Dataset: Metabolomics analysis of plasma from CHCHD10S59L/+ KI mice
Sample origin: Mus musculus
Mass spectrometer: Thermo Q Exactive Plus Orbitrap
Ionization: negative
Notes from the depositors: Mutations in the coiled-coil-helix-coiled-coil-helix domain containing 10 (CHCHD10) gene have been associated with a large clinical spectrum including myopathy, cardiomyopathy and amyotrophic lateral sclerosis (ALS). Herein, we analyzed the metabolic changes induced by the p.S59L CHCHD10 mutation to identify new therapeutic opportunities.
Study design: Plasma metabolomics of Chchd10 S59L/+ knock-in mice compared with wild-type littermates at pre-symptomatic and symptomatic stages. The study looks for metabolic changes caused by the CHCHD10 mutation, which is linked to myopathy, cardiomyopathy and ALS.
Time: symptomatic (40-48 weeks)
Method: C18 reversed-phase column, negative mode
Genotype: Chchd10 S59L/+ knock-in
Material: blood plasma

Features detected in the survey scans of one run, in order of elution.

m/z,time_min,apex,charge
173.962,13.65,5.4e4,-
191.946,13.65,5.3e4,-
392.870,13.65,7.0e4,-
351.254,13.66,2.8e5,1
786.844,13.66,1.4e5,-
706.822,13.66,5.4e4,-
712.840,13.66,1.8e5,-
128.958,13.66,6.8e4,-
542.337,13.66,5.8e4,-
509.880,13.66,5.4e4,-
439.201,13.67,5.3e4,-
431.319,13.67,7.3e4,-
360.975,13.67,5.4e4,-
313.175,13.68,1.3e5,-
182.977,13.68,5.6e4,-
691.081,13.68,7.2e4,-
271.192,13.68,5.8e4,-
356.130,13.69,1.8e5,-
635.127,13.69,1.6e5,1
397.296,13.69,8.5e4,-
116.915,13.69,8.1e4,-
545.145,13.69,7.6e4,-
511.289,13.69,6.7e4,-
326.270,13.69,6.6e4,-
413.222,13.69,5.7e4,-
499.152,13.69,2.5e5,1
629.110,13.69,2.2e5,1
567.140,13.69,2.0e5,1
344.281,13.69,1.5e5,1
375.133,13.69,1.5e5,-
765.085,13.69,1.2e5,-
833.073,13.69,6.2e4,-
430.290,13.69,5.4e4,-
443.120,13.70,1.2e5,-
507.273,13.70,7.8e4,-
607.351,13.70,7.3e4,-
365.231,13.70,7.1e4,-
675.339,13.70,5.9e4,-
383.281,13.70,5.4e4,-
811.313,13.70,5.3e4,-
